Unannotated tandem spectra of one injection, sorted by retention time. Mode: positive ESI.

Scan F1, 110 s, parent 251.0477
mz           int
232.937      100
215.214      20
210.920      19
209.941      18
207.156      9
167.170      5
155.115      11
121.043      8
117.146      16

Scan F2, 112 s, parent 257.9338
mz           int
257.935      100
226.064      21
225.818      22
143.027      24

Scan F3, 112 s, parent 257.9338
mz           int
241.299      83
240.271      100
239.253      7
223.136      15
216.920      8
200.172      7
198.077      39
184.053      12
169.101      10
165.971      5
163.948      12
157.169      7
142.119      34
126.125      8
99.127       31
89.090       10

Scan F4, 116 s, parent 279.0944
mz           int
279.095      100
196.870      3

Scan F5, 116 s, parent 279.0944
mz           int
261.038      100
243.233      5
237.242      23
235.205      4
233.062      8
221.084      12
220.042      12
218.947      10
205.087      52
197.126      8
187.002      5
180.999      4
179.107      8
167.169      13
164.954      20
152.161      9
151.181      4
149.043      32
95.133       10
83.073       5

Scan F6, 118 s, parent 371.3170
mz           int
353.209      14
330.009      6
315.008      9
313.071      8
311.117      9
275.221      5
270.278      5
265.269      13
259.162      100
257.245      4
241.210      23
158.966      25
146.949      26
133.069      6
129.047      40
111.122      13

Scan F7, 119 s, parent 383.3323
mz           int
366.304      34
362.882      11
341.306      8
337.167      5
328.028      4
327.075      43
326.132      12
325.156      22
323.981      12
323.047      25
320.843      5
313.102      6
311.019      6
302.900      5
299.215      6
294.943      5
291.173      13
289.766      5
285.104      14
273.199      8
271.238      8
261.266      9
258.124      6
247.223      100
229.232      7
201.116      8
190.769      4
175.161      7
163.978      9
163.134      49
161.112      4
159.110      13
157.149      5
147.066      6
135.093      9
95.086       5

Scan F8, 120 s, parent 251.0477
mz           int
233.221      100
215.208      8
210.076      11
209.176      8
193.021      19
175.211      12
168.195      9
155.838      6
149.086      9
121.017      4
119.116      6
117.115      6
109.080      9
95.105       6
81.101       10

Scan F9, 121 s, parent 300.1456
mz           int
283.331      100
282.177      46
272.284      28
265.335      28
264.298      7
259.132      10
257.879      25
254.903      14
254.133      53
247.176      19
246.206      13
242.004      14
240.838      67
239.149      7
236.251      16
226.243      14
219.230      9
218.162      11
211.965      11
203.094      5
200.157      6
159.070      9
145.193      6
144.072      12
137.116      5
123.078      4

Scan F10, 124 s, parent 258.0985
mz           int
258.097      100
240.104      1
226.842      2
198.045      1
168.825      1
154.961      2
145.130      1
132.880      1
130.160      2

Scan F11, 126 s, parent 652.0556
mz           int
635.269      10
634.580      14
592.698      5
553.940      6
459.328      11
448.931      100
369.005      13
327.977      4

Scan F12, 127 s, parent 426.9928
mz           int
410.025      38
409.089      76
392.115      8
391.150      9
383.998      11
383.095      18
371.279      5
369.138      16
368.029      16
365.357      9
357.291      13
352.227      5
351.156      11
346.890      5
341.196      4
328.897      64
320.197      5
314.910      23
296.774      26
289.213      15
286.686      7
271.046      6
269.038      100
254.025      9
249.078      16
227.192      5
189.169      11
129.066      25
111.030      16

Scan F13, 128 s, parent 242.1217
mz           int
224.212      100
214.169      12
207.021      16
201.065      9
197.788      6
196.053      4
181.991      47
143.090      6
130.135      6
124.035      16
109.133      9
87.100       11

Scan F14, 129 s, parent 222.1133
mz           int
204.136      100
194.111      50
181.125      69
178.164      95
166.125      18
164.200      5
163.202      8
162.083      31
59.949       10

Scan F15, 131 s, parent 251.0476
mz           int
233.093      100
223.120      26
215.202      31
210.026      5
206.196      12
195.230      7
193.094      11
192.126      4
190.973      13
189.208      6
188.068      5
187.230      7
181.089      6
173.128      7
165.071      7
85.083       6

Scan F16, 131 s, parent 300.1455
mz           int
283.076      100
282.162      80
272.176      5
265.200      19
257.894      6
257.019      6
256.261      12
253.932      4
253.144      7
242.050      32
241.121      12
240.086      26
229.259      5
218.117      9
200.073      6
192.894      5
186.172      6
184.087      18
170.116      8
151.138      5
116.015      5
113.867      5

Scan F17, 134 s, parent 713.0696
mz           int
700.849      6
696.532      34
695.900      100
695.299      67
694.479      28
687.463      34
682.309      18
677.289      14
670.079      21
669.417      10
661.438      6
651.735      6
649.375      6
645.181      6
620.350      8
609.394      5
592.737      5
548.592      10
546.357      5
544.336      10
491.390      6
453.748      6
407.083      4
391.178      11
345.270      5
337.249      12
326.120      6
303.987      6
263.205      5
214.953      4
177.029      5

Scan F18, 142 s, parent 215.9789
mz           int
199.141      5
198.088      75
188.102      17
184.135      100
156.123      6

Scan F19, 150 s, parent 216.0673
mz           int
184.139      23
154.065      36
128.022      100
111.043      25

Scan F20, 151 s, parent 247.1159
mz           int
230.202      12
229.204      74
218.189      15
217.044      8
215.230      43
211.109      5
191.232      13
185.002      16
184.076      5
183.136      5
179.073      10
159.080      9
156.819      8
143.052      19
141.160      17
137.126      10
124.049      100
123.036      9
122.073      15
100.016      9
98.058       5
85.938       12
59.036       9

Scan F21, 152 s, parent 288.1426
mz           int
271.322      73
270.112      80
253.136      16
252.020      14
246.228      20
244.175      9
243.107      11
242.180      11
230.005      12
226.063      100
212.222      17
210.033      9
209.211      5
206.157      13
200.049      23
193.133      12
182.069      88
172.986      4
160.165      5
159.166      8
156.958      5
133.078      5
127.966      7

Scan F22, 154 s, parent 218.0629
mz           int
218.062      100
130.010      2

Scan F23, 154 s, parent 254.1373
mz           int
237.196      46
236.143      63
225.238      8
222.081      100
221.128      10
212.060      7
210.047      9
208.062      11
206.131      30
196.136      5
195.057      52
194.186      26
192.096      6
184.081      29
171.213      7
167.196      5
166.033      5
148.122      13
129.142      13
125.102      13

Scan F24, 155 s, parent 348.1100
mz           int
330.159      16
329.353      9
304.077      66
266.186      5
249.182      8
243.018      100
242.135      4
217.052      53
216.029      6
200.032      34
176.014      15
132.078      6
129.024      6

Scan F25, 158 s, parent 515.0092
mz           int
268.999      55
186.996      100
104.993      32

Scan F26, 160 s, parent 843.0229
mz           int
760.951      39
759.723      6
678.964      100
677.752      7
596.946      9
514.980      31

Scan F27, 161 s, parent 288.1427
mz           int
271.216      37
270.177      29
269.323      21
260.241      8
256.194      32
255.261      28
246.099      16
245.184      5
244.230      12
243.216      18
229.162      6
226.161      100
190.080      12
188.106      10
182.103      15
175.107      18
168.116      10
164.136      6
156.151      8
142.176      17

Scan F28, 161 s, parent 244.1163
mz           int
227.176      100
226.240      91
217.227      36
216.180      18
214.169      29
213.049      5
212.163      19
209.155      54
207.990      7
202.197      38
201.032      5
173.182      16
171.153      6
169.094      57
167.120      10
161.902      9
157.100      26
146.171      12
143.078      29
137.978      12
129.134      39
128.132      26
118.119      8
107.052      6
98.093       6
82.013       7
81.064       16

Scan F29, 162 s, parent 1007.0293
mz           int
924.959      21
842.939      100
841.582      10
760.904      7
679.009      11

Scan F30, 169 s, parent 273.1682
mz           int
255.204      100
254.186      10
245.101      12
241.279      21
237.171      6
236.149      5
233.243      7
231.263      25
229.128      10
228.006      7
227.206      6
217.200      16
214.962      20
213.092      12
211.111      7
207.228      40
202.130      13
201.174      5
199.156      25
191.228      23
188.233      12
185.100      54
184.067      17
175.159      11
173.197      8
169.198      12
163.139      7
162.158      5
149.127      8
134.093      4
129.083      10
124.952      12
85.011       5

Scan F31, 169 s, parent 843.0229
mz           int
760.844      45
679.587      5
678.932      100
677.681      13
597.003      11
514.888      30

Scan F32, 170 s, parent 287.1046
mz           int
270.139      10
269.246      55
268.246      18
259.181      8
255.135      13
251.297      9
249.271      4
241.175      16
229.097      7
228.165      20
227.076      17
226.180      24
214.124      11
213.105      12
212.164      7
207.188      13
204.984      41
199.995      15
199.169      11
191.106      8
187.169      24
182.094      100
181.094      12
159.086      7
156.087      25
151.191      14
128.955      5
128.090      4
76.036       8

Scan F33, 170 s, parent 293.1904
mz           int
261.014      12
128.954      100

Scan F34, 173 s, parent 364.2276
mz           int
264.997      100
131.929      79
116.030      9
100.140      10

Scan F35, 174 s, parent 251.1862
mz           int
233.095      35
205.127      4
193.150      20
175.081      69
134.992      14
128.926      5
117.048      100
115.105      4
59.071       44

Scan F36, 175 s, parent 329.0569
mz           int
311.206      100
293.194      30
287.131      7
277.219      6
247.007      4
229.105      57
226.887      4
201.095      17
155.091      7
119.994      20
104.993      8

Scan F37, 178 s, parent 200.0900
mz           int
183.097      100
182.165      20
171.119      16
156.177      13
147.087      13
139.090      11
138.155      9
85.058       13

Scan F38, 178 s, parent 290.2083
mz           int
290.212      100
258.714      12
210.128      10
195.182      12
183.969      55
157.065      13
134.991      11
114.940      10

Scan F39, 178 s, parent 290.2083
mz           int
273.095      99
272.077      100
262.054      10
260.218      6
258.233      9
255.221      25
254.284      16
248.248      15
246.101      11
243.108      5
232.207      21
231.268      8
218.174      16
208.147      28
205.011      11
202.095      13
199.098      6
190.162      10
187.122      8
184.008      24
183.187      12
171.124      7
170.150      5
169.164      4
160.199      6
158.061      16
157.007      4
155.998      4
152.010      7
151.095      7
144.997      6
141.068      4
127.110      11
123.995      5
122.114      8
95.090       7

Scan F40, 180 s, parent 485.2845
mz           int
468.428      15
467.284      46
449.285      20
427.366      21
425.337      13
421.382      5
415.678      10
413.200      5
400.153      10
391.187      6
387.783      6
386.338      6
379.213      12
350.030      11
349.250      11
345.272      4
333.233      5
320.349      7
317.339      4
298.112      5
292.231      5
265.137      7
254.142      100
201.108      6
181.122      10
165.054      4
128.964      5

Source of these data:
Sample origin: Homo sapiens
Instrument: LTQ Orbitrap Velos
Preparation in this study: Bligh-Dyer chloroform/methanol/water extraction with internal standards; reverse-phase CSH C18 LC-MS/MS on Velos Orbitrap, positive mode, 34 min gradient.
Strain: HEK293T-ACE2
Treatment: mock infection
Material: cells
Study: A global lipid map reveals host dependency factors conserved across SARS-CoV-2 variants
